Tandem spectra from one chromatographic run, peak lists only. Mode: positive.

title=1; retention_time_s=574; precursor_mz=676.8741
Mass	relative abundance %
158.971	14
200.124	17
200.954	100
226.893	14
226.950	50
237.074	12
268.940	14
270.968	21
310.945	11
320.863	13
336.929	23
337.931	13
355.172	12
404.901	12
617.478	21
618.464	14
674.516	13
674.558	12

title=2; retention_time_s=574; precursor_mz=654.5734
Mass	relative abundance %
135.010	17
148.098	15
158.968	14
202.969	16
219.098	12
226.935	13
226.954	37
242.926	15
243.946	12
259.262	13
267.270	13
299.289	15
311.224	13
312.234	13
362.937	18
476.888	18
652.560	19
654.566	100

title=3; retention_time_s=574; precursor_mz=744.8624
Mass	relative abundance %
181.039	19
184.073	100
185.088	32
200.952	91
226.951	45
268.935	20
270.976	36
336.928	56
337.931	34
362.920	20
404.912	22
406.955	25
414.278	27
532.810	20
617.489	33
674.460	20
682.463	25
742.581	41

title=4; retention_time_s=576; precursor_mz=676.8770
Mass	relative abundance %
200.956	100
201.952	17
226.949	48
237.074	20
247.140	19
270.977	48
294.946	17
295.188	18
319.242	18
321.200	16
336.924	61
404.900	17
404.930	35
480.819	18
488.891	17
540.795	20
618.467	16
674.533	19

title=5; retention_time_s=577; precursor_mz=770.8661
Mass	relative abundance %
184.076	43
186.094	11
226.951	100
270.975	11
294.943	35
321.960	11
362.268	12
362.927	49
363.929	17
426.214	10
430.909	21
442.321	14
657.810	13
679.444	10
709.535	13
722.738	10
738.510	10
767.586	13

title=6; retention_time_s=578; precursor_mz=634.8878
Mass	relative abundance %
90.979	10
135.118	11
158.968	40
200.952	10
216.914	10
226.950	100
228.951	13
294.941	19
299.085	16
306.865	10
316.906	13
340.907	11
362.927	19
443.284	11
479.332	11
523.824	10
632.341	13
632.441	10

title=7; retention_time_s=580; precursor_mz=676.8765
Mass	relative abundance %
158.960	13
193.188	11
200.952	100
226.946	21
239.091	14
268.944	11
270.964	12
305.959	15
321.136	15
336.928	67
458.827	12
468.862	12
514.881	12
604.832	12
606.805	12
614.611	14
616.794	14
673.490	16

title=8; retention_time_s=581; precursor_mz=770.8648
Mass	relative abundance %
123.043	11
158.961	12
184.074	52
185.077	13
203.000	13
226.953	100
294.940	19
298.143	13
308.196	11
312.262	11
362.928	58
430.909	24
430.957	11
441.280	11
495.286	23
495.337	12
524.810	11
721.419	11

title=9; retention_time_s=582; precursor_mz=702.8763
Mass	relative abundance %
155.101	10
158.967	8
174.954	10
184.069	10
200.960	10
226.953	100
228.961	9
239.964	8
294.945	12
328.905	7
329.245	7
336.930	7
362.930	29
401.243	8
430.916	14
556.868	8
643.476	11
643.539	9

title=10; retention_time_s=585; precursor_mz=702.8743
Mass	relative abundance %
107.019	6
129.989	6
135.007	8
158.965	19
200.952	8
217.082	6
226.952	100
236.902	8
237.114	6
296.938	6
341.114	6
362.930	31
363.928	6
430.914	11
452.868	6
505.841	7
586.846	8
618.779	6

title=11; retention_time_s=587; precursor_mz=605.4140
Mass	relative abundance %
129.989	37
151.072	43
158.963	37
161.063	39
189.060	33
200.955	100
224.093	42
225.078	72
226.956	55
262.915	42
265.967	32
336.927	69
360.911	40
367.905	31
437.872	36
491.351	39
493.276	60
546.377	33

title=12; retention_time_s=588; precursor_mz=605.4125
Mass	relative abundance %
158.966	17
200.953	71
207.072	62
215.107	16
225.078	35
226.078	32
226.955	26
299.148	15
390.279	15
410.826	16
435.264	17
442.912	16
482.156	13
493.260	15
493.395	14
545.382	62
546.387	22
605.404	100

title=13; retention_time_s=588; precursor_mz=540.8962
Mass	relative abundance %
136.004	16
158.963	9
200.910	11
200.954	100
226.954	15
236.171	12
253.105	13
262.118	10
268.964	9
270.973	19
336.926	39
360.880	10
387.242	13
388.845	10
404.905	16
442.301	11
538.355	10
538.600	10

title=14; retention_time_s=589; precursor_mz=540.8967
Mass	relative abundance %
129.991	17
132.969	14
135.003	17
150.124	15
174.943	14
200.954	100
226.950	44
240.232	15
240.917	15
265.964	15
270.982	16
310.920	13
313.272	13
337.927	13
398.868	15
476.118	13
532.837	15
539.228	14

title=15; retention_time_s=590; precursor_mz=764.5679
Mass	relative abundance %
104.110	10
135.005	10
158.964	10
184.074	100
184.107	10
185.076	27
195.141	11
226.951	41
244.971	10
352.900	12
390.869	16
393.293	10
403.057	11
430.914	11
534.856	10
566.829	10
581.494	10
762.544	10

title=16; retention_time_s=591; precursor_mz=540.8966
Mass	relative abundance %
129.989	16
135.006	36
158.966	19
174.080	14
200.952	100
202.986	15
221.986	15
226.956	25
270.977	15
282.282	13
340.298	16
351.207	12
465.251	12
475.343	17
497.297	12
498.278	18
507.305	15
538.636	11

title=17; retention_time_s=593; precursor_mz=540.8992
Mass	relative abundance %
118.967	9
129.986	11
132.966	10
135.005	8
158.962	17
160.974	8
200.952	100
201.966	11
226.956	27
242.944	13
265.967	8
268.931	9
270.980	10
291.888	8
318.858	12
475.284	8
497.301	7
539.320	8

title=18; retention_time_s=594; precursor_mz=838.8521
Mass	relative abundance %
158.969	19
226.951	100
227.960	23
294.938	23
362.929	54
363.914	15
430.911	74
431.920	29
432.922	17
437.900	13
492.868	13
498.906	45
566.888	33
654.762	14
656.285	18
676.770	18
754.572	15
822.598	16

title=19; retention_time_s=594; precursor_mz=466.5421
Mass	relative abundance %
107.970	100
123.045	51
123.941	77
125.938	97
129.993	91
158.965	80
193.081	53
197.973	80
222.911	100
232.931	27
242.956	63
243.127	69
294.146	87
311.196	50
329.245	70
357.146	23
407.267	50
464.967	54

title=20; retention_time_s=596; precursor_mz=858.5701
Mass	relative abundance %
226.952	90
227.958	17
294.940	17
296.903	17
378.911	27
384.883	24
404.920	16
446.936	29
447.903	50
514.880	17
515.949	19
582.758	16
585.530	15
586.912	17
587.428	16
731.498	40
790.560	100
791.574	51

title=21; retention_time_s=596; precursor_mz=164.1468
Mass	relative abundance %
77.035	11
91.055	11
93.070	20
106.066	12
117.061	10
120.081	8
121.040	13
121.088	9
133.090	8
134.061	8
134.097	100
134.118	20
135.104	92
136.111	20
146.098	8
148.112	19
149.123	18
164.143	18

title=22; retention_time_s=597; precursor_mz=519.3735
Mass	relative abundance %
104.970	40
135.004	68
158.963	50
187.004	57
200.956	38
209.012	48
216.920	48
244.983	46
363.246	40
390.888	50
407.242	65
408.244	83
409.257	39
451.251	54
484.807	66
499.335	49
516.327	48
517.357	100

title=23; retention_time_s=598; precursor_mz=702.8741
Mass	relative abundance %
135.000	6
158.967	18
207.024	7
226.953	100
227.954	6
263.121	7
294.939	20
295.945	7
331.200	6
336.924	12
349.981	6
362.923	36
430.910	22
431.899	7
488.882	6
503.319	6
518.877	7
700.474	26

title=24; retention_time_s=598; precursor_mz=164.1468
Mass	relative abundance %
106.064	9
117.043	9
120.083	25
122.063	10
124.090	9
126.968	8
134.098	49
135.105	100
136.107	8
137.099	4
148.112	12
148.151	7
149.039	5
149.124	24
151.145	5
153.072	8
164.143	17

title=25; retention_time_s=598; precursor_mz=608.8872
Mass	relative abundance %
135.005	14
158.966	14
197.976	13
200.953	100
200.984	17
226.954	34
228.951	18
244.983	15
266.922	17
268.938	15
270.980	28
322.197	17
336.927	47
385.184	14
404.913	14
464.281	15
532.332	14
538.807	19

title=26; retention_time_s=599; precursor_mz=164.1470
Mass	relative abundance %
74.882	10
91.054	12
106.066	10
118.071	4
119.057	14
120.081	25
121.090	37
122.097	13
133.072	11
134.099	100
135.106	99
136.111	9
136.149	6
147.090	8
148.115	24
149.122	55
150.117	8
164.147	25

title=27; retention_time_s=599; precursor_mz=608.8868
Mass	relative abundance %
158.965	13
200.952	100
200.998	13
226.956	18
227.953	14
243.951	15
257.174	13
266.962	15
270.976	42
282.276	13
336.923	23
344.028	17
378.916	15
380.975	15
404.920	16
424.861	14
537.373	15
583.771	14

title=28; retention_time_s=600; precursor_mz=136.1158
Mass	relative abundance %
91.063	3
93.073	8
94.067	6
105.060	10
106.066	21
107.069	5
108.082	5
115.056	5
117.058	5
118.068	6
119.075	4
120.082	77
121.090	100
122.096	11
124.072	5
129.067	4
134.097	32
136.113	27

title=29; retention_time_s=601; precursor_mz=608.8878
Mass	relative abundance %
135.006	13
163.001	12
197.979	12
200.026	11
200.954	100
201.956	10
226.952	31
227.950	18
265.208	10
266.987	10
270.980	24
271.970	11
281.007	10
285.091	11
378.923	12
407.196	11
473.899	12
581.422	10

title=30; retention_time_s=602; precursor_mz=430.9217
Mass	relative abundance %
90.980	10
121.099	9
140.963	12
158.965	100
179.011	12
184.890	10
184.969	5
222.902	10
226.951	33
227.952	11
268.015	7
302.883	10
311.316	6
315.127	10
329.185	6
397.300	10
429.285	7
429.326	7

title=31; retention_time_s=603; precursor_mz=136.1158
Mass	relative abundance %
91.055	4
93.058	5
103.056	3
104.052	4
105.058	5
106.066	12
107.073	10
108.081	5
109.089	4
109.931	4
118.063	4
119.084	5
120.082	44
121.089	100
122.093	11
134.097	18
136.113	44

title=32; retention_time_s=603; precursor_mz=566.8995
Mass	relative abundance %
90.977	6
153.054	5
158.965	36
200.949	5
226.952	100
227.954	10
228.951	5
294.949	10
298.909	5
301.202	7
315.915	7
382.236	5
382.306	5
449.363	5
532.358	5
536.416	6
564.678	6
565.388	5

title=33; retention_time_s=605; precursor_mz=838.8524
Mass	relative abundance %
158.961	17
198.983	15
200.950	13
226.953	78
227.965	13
281.006	16
294.938	37
298.921	17
362.927	44
364.922	13
370.907	16
381.328	15
430.917	100
498.903	25
534.852	14
566.879	14
632.974	14
716.707	15

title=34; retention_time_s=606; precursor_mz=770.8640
Mass	relative abundance %
125.000	5
158.965	12
184.075	100
185.079	8
185.861	5
189.049	5
226.953	33
227.952	4
228.949	4
294.942	8
336.930	4
362.925	15
423.238	5
465.213	5
515.380	5
565.324	4
634.864	4
699.971	4

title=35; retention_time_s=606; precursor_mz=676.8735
Mass	relative abundance %
153.053	16
158.966	18
200.953	100
226.949	25
227.956	20
242.926	19
245.084	16
265.959	30
270.976	22
311.145	17
336.929	55
337.934	20
362.918	17
363.938	17
404.910	17
466.777	16
506.742	19
558.827	19

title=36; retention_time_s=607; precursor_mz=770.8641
Mass	relative abundance %
135.001	7
184.074	100
185.078	20
186.078	5
226.951	35
228.957	5
271.992	5
294.939	11
355.169	5
362.928	31
430.823	5
430.911	11
432.916	5
450.876	5
625.401	5
701.507	9
727.096	5
768.593	6

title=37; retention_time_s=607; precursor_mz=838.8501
Mass	relative abundance %
158.968	12
226.950	95
245.124	15
270.980	12
294.938	20
301.213	10
362.925	69
430.913	100
431.931	14
474.968	11
488.870	12
499.892	21
500.920	14
546.815	12
634.892	11
637.794	14
680.265	11
710.496	11

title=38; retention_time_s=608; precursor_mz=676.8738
Mass	relative abundance %
158.969	11
200.950	31
226.952	60
233.083	17
270.978	12
336.931	100
394.885	13
404.910	14
430.911	24
472.904	37
473.900	12
474.939	20
492.864	14
540.896	14
545.215	12
569.286	13
570.859	14
652.890	13

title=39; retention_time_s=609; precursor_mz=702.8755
Mass	relative abundance %
136.119	8
158.967	18
203.034	8
226.952	100
227.958	9
228.958	12
239.956	7
242.928	8
294.943	32
308.922	7
320.854	7
362.931	40
364.917	8
430.911	15
481.932	9
563.270	8
563.488	7
573.419	8

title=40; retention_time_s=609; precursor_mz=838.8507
Mass	relative abundance %
158.966	20
200.949	11
226.953	60
227.963	11
262.947	11
270.981	17
294.937	39
357.135	11
362.925	100
378.920	12
413.257	16
430.916	98
498.370	11
498.895	27
566.889	24
768.483	13
790.569	11
804.552	15

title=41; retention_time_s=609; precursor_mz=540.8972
Mass	relative abundance %
90.975	10
129.984	13
135.002	27
158.965	21
200.953	100
201.958	10
212.172	7
225.901	11
269.852	10
270.984	10
283.308	8
312.926	9
336.925	10
420.844	7
434.873	11
497.207	7
539.254	8
539.305	14

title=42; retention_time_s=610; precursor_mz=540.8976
Mass	relative abundance %
128.947	9
131.000	11
135.005	35
150.124	13
158.965	19
200.953	100
226.957	24
231.088	11
270.979	10
271.119	10
278.147	12
307.947	8
336.925	15
339.149	9
366.916	9
411.220	10
501.294	10
507.820	10

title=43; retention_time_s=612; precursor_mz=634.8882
Mass	relative abundance %
158.966	13
226.953	100
227.957	12
269.137	6
294.937	16
306.942	5
307.008	5
312.881	5
362.929	16
372.169	6
384.903	6
420.902	6
437.180	5
450.812	5
487.343	6
499.371	6
565.342	6
632.362	8

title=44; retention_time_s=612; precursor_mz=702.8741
Mass	relative abundance %
147.002	5
158.967	9
226.953	100
227.958	8
229.011	6
256.966	5
270.975	5
294.939	17
311.004	5
362.929	21
363.930	5
364.925	5
408.875	5
430.903	10
439.150	5
467.541	5
506.911	5
699.695	6

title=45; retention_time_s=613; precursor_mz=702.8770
Mass	relative abundance %
97.098	5
132.989	9
158.964	16
226.951	100
227.953	4
294.940	10
362.926	23
363.932	6
366.903	5
420.929	5
430.916	13
461.813	6
473.159	5
491.935	5
503.148	5
666.901	5
700.456	5
700.609	5

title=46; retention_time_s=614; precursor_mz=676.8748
Mass	relative abundance %
150.124	20
158.965	38
198.968	19
200.954	100
226.950	56
255.930	18
265.962	25
268.937	18
269.944	22
270.977	29
336.930	58
346.193	16
362.928	19
405.834	17
450.943	19
470.839	20
613.335	19
673.569	16

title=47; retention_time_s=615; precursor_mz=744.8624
Mass	relative abundance %
184.071	37
200.960	20
226.951	100
294.935	16
336.932	24
362.921	22
404.909	24
405.915	15
405.943	21
472.903	74
537.910	19
540.896	18
580.302	21
608.863	21
613.133	19
616.770	16
741.563	22
742.566	30

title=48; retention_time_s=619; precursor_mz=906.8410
Mass	relative abundance %
135.008	30
226.949	27
270.979	13
282.978	12
294.942	25
362.926	44
363.926	13
430.914	100
449.340	11
463.185	12
498.901	93
565.963	12
566.889	26
568.897	11
582.861	12
592.791	12
616.806	12
768.232	12

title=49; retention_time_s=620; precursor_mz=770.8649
Mass	relative abundance %
158.968	12
184.074	100
185.078	18
186.081	17
200.953	12
226.951	65
268.971	7
294.937	8
362.924	28
404.898	8
413.270	7
430.862	9
430.907	21
452.793	8
457.310	7
498.916	11
563.560	7
630.126	7

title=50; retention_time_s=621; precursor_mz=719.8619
Mass	relative abundance %
152.150	16
158.967	33
171.123	18
174.965	22
226.953	100
227.960	22
242.934	27
243.949	15
244.977	16
265.951	19
265.973	18
313.026	16
336.941	18
379.924	23
380.955	16
404.923	16
447.913	16
649.463	15

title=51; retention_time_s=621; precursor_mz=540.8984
Mass	relative abundance %
49.049	16
129.988	24
135.003	25
158.963	24
199.989	17
200.952	100
201.951	16
226.955	26
230.067	15
230.931	13
237.111	13
242.944	15
271.031	15
298.917	15
333.282	11
479.246	13
501.210	17
538.822	14

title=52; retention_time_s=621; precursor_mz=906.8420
Mass	relative abundance %
136.062	19
226.954	100
227.962	31
265.964	27
294.930	30
336.919	16
362.928	75
378.922	18
401.944	16
430.916	93
465.217	16
498.896	36
566.893	26
631.843	17
635.885	16
637.086	21
724.212	17
839.588	15

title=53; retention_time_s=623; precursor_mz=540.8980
Mass	relative abundance %
115.075	11
133.983	10
135.004	25
150.132	14
158.961	11
183.015	12
197.973	10
200.954	100
226.955	16
268.949	8
348.753	8
378.899	14
387.297	10
398.891	12
403.837	7
498.300	10
537.598	8
539.263	10

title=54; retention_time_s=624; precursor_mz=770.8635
Mass	relative abundance %
136.003	8
158.963	13
184.073	84
226.953	100
294.934	14
323.122	8
362.924	52
363.933	8
413.263	10
414.317	7
427.921	7
430.910	36
456.841	8
498.905	14
570.858	7
653.876	7
709.552	8
768.577	10

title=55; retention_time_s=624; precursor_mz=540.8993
Mass	relative abundance %
132.989	15
135.001	18
158.960	18
183.071	15
198.977	15
200.951	100
202.993	17
252.876	15
265.175	15
293.188	15
295.092	16
301.216	19
311.938	15
348.853	22
359.169	17
471.262	19
537.339	20
538.589	16

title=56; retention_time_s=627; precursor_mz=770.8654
Mass	relative abundance %
158.965	13
184.074	100
184.993	12
200.956	12
226.952	88
280.119	15
284.913	14
301.230	12
336.929	10
362.929	50
430.910	37
432.932	14
472.902	11
498.896	17
582.856	11
587.526	9
751.161	12
768.585	16

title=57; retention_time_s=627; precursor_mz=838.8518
Mass	relative abundance %
132.987	15
174.094	14
200.956	20
226.952	93
227.962	14
270.977	13
294.938	55
315.096	14
354.898	16
362.927	55
363.930	23
430.912	100
443.952	13
498.903	52
566.888	27
645.533	17
648.885	18
793.781	15

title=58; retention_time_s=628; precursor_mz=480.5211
Mass	relative abundance %
139.080	12
140.960	13
158.968	9
228.235	9
229.237	12
230.928	8
252.871	13
284.298	10
312.318	12
318.173	11
332.883	9
347.183	10
413.836	7
415.198	9
442.314	7
478.257	8
478.540	7
480.517	100

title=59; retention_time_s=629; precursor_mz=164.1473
Mass	relative abundance %
105.068	9
106.068	11
108.082	9
118.068	11
119.087	8
120.081	25
121.073	8
121.091	9
132.080	17
134.096	80
134.118	21
135.105	100
136.108	22
146.080	10
146.101	13
147.091	9
148.118	12
149.118	19

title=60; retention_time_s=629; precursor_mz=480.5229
Mass	relative abundance %
158.966	9
228.227	8
232.913	9
240.059	8
256.262	8
257.266	10
271.326	12
307.169	12
314.961	6
371.175	8
379.418	7
390.873	9
412.388	9
441.326	6
462.880	8
478.227	11
478.540	10
480.518	100

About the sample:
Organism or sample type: Acropora yongei
Mass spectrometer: maXis
Material: coral tissue extract
Method: C18 UPLC, positive ESI, maXis Q-TOF
Extract: 70% methanol
Dataset: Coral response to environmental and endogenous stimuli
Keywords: coral, bleaching, growth, ontogeny
